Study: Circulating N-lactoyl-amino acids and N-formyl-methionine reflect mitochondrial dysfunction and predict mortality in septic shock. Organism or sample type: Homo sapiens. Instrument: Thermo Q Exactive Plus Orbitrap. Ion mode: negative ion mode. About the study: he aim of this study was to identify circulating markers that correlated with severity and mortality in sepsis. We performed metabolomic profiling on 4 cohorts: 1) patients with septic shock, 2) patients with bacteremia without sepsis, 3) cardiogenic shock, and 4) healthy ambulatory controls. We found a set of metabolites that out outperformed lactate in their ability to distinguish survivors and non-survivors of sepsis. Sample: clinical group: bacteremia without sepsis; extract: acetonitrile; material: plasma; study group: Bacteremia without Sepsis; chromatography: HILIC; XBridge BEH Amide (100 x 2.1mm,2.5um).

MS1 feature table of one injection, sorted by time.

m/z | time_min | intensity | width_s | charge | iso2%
90.010 | 5.31 | 7.7e4 | 10 | - | -
112.040 | 5.31 | 6.9e4 | 14 | - | -
156.001 | 5.31 | 6.1e4 | 6 | - | -
322.083 | 5.33 | 4.6e5 | 5 | - | -
264.998 | 5.33 | 2.2e5 | 7 | - | -
211.028 | 5.33 | 1.0e5 | 7 | - | -
365.139 | 5.35 | 3.4e5 | 5 | - | -
88.041 | 5.35 | 2.9e5 | 4 | - | -
157.062 | 5.37 | 2.2e5 | 5 | - | -
334.838 | 5.37 | 1.1e5 | 7 | - | -
394.135 | 5.39 | 1.5e5 | 5 | - | -
211.082 | 5.39 | 1.0e5 | 7 | - | -
145.051 | 5.39 | 5.8e4 | 7 | - | -
134.047 | 5.39 | 3.2e4 | 6 | - | -
200.033 | 5.41 | 7.1e5 | 5 | - | -
190.011 | 5.41 | 3.5e5 | 9 | - | -
277.033 | 5.41 | 2.3e5 | 6 | - | -
238.093 | 5.41 | 1.9e5 | 12 | - | -
283.053 | 5.41 | 1.7e5 | 6 | - | -
181.072 | 5.41 | 1.7e5 | 5 | - | -
435.031 | 5.41 | 1.7e5 | 7 | - | -
201.017 | 5.41 | 1.6e5 | 15 | - | -
233.007 | 5.41 | 1.4e5 | 8 | - | -
172.001 | 5.41 | 1.3e5 | 5 | - | -
217.012 | 5.41 | 1.2e5 | 5 | - | -
441.051 | 5.41 | 1.2e5 | 7 | - | -
244.113 | 5.41 | 9.6e4 | 18 | - | -
338.058 | 5.41 | 8.7e4 | 4 | - | -
221.025 | 5.41 | 7.2e4 | 6 | - | -
336.971 | 5.43 | 6.8e5 | 13 | 1 | 17
238.994 | 5.43 | 4.8e5 | 13 | - | -
187.001 | 5.43 | 3.8e5 | 9 | - | -
532.925 | 5.43 | 2.1e5 | 10 | - | -
295.906 | 5.43 | 1.0e5 | 17 | - | -
122.960 | 5.43 | 9.9e4 | 14 | - | -
737.794 | 5.43 | 9.1e4 | 6 | - | -
840.752 | 5.43 | 7.1e4 | 12 | - | -
490.914 | 5.43 | 5.8e4 | 7 | - | -
135.045 | 5.43 | 5.5e4 | 3 | - | -
707.777 | 5.43 | 4.8e4 | 5 | - | -
140.979 | 5.45 | 2.4e5 | 13 | - | -
240.952 | 5.45 | 2.0e5 | 9 | - | -
314.931 | 5.45 | 1.2e5 | 10 | - | -
629.860 | 5.45 | 9.2e4 | 9 | - | -
644.800 | 5.45 | 8.2e4 | 15 | - | -
438.904 | 5.45 | 7.2e4 | 8 | - | -
139.981 | 5.45 | 6.3e4 | 6 | - | -
352.868 | 5.45 | 4.4e4 | 7 | - | -
141.974 | 5.47 | 6.2e5 | 14 | - | -
784.788 | 5.47 | 6.1e5 | 8 | 1 | 57
97.977 | 5.47 | 5.3e5 | 7 | - | -
604.865 | 5.47 | 5.2e5 | 8 | - | -
434.948 | 5.47 | 5.0e5 | 8 | 1 | 25
338.929 | 5.47 | 4.9e5 | 13 | - | -
648.853 | 5.47 | 4.2e5 | 12 | - | -
132.946 | 5.47 | 4.1e5 | 13 | - | -
882.765 | 5.47 | 3.0e5 | 8 | 1 | 55
552.895 | 5.47 | 2.9e5 | 8 | - | -
436.906 | 5.47 | 2.9e5 | 12 | - | -
842.829 | 5.47 | 2.4e5 | 7 | - | -
531.883 | 5.47 | 2.1e5 | 8 | - | -
650.853 | 5.47 | 2.0e5 | 8 | - | -
435.904 | 5.47 | 1.6e5 | 10 | - | -
510.884 | 5.47 | 1.3e5 | 9 | - | -
630.902 | 5.47 | 1.1e5 | 7 | - | -
788.786 | 5.47 | 1.0e5 | 6 | - | -
356.923 | 5.47 | 9.8e4 | 9 | - | -
742.777 | 5.47 | 8.7e4 | 16 | - | -
328.900 | 5.47 | 8.3e4 | 11 | - | -
258.945 | 5.47 | 7.1e4 | 14 | - | -
102.064 | 5.47 | 6.9e4 | 28 | - | -
99.976 | 5.47 | 5.9e4 | 9 | - | -
632.861 | 5.47 | 5.6e4 | 6 | - | -
490.857 | 5.49 | 6.2e5 | 15 | 1 | 39
550.878 | 5.49 | 6.1e5 | 12 | 1 | 36
356.940 | 5.49 | 5.6e5 | 12 | 1 | -
454.919 | 5.49 | 5.3e5 | 8 | 1 | -
433.906 | 5.49 | 4.5e5 | 9 | - | -
256.947 | 5.49 | 3.4e5 | 16 | - | -
237.952 | 5.49 | 3.3e5 | 12 | - | -
108.013 | 5.49 | 3.1e5 | 5 | - | -
155.924 | 5.49 | 2.5e5 | 12 | - | -
158.069 | 5.49 | 2.4e5 | 8 | - | -
158.982 | 5.49 | 2.4e5 | 13 | - | -
143.970 | 5.49 | 2.3e5 | 12 | - | -
160.968 | 5.49 | 2.0e5 | 17 | - | -
650.875 | 5.49 | 1.9e5 | 6 | - | -
844.828 | 5.49 | 1.7e5 | 7 | - | -
606.864 | 5.49 | 1.7e5 | 12 | - | -
293.919 | 5.49 | 1.4e5 | 13 | - | -
690.808 | 5.49 | 1.4e5 | 9 | - | -
980.741 | 5.49 | 1.3e5 | 8 | - | -
391.896 | 5.49 | 1.2e5 | 8 | - | -
412.908 | 5.49 | 1.2e5 | 10 | - | -
982.734 | 5.49 | 1.0e5 | 8 | - | -
534.883 | 5.49 | 9.7e4 | 12 | - | -
71.878 | 5.49 | 9.6e4 | 6 | - | -
340.927 | 5.49 | 9.2e4 | 9 | - | -
199.038 | 5.49 | 9.1e4 | 14 | - | -
533.882 | 5.49 | 8.4e4 | 7 | - | -
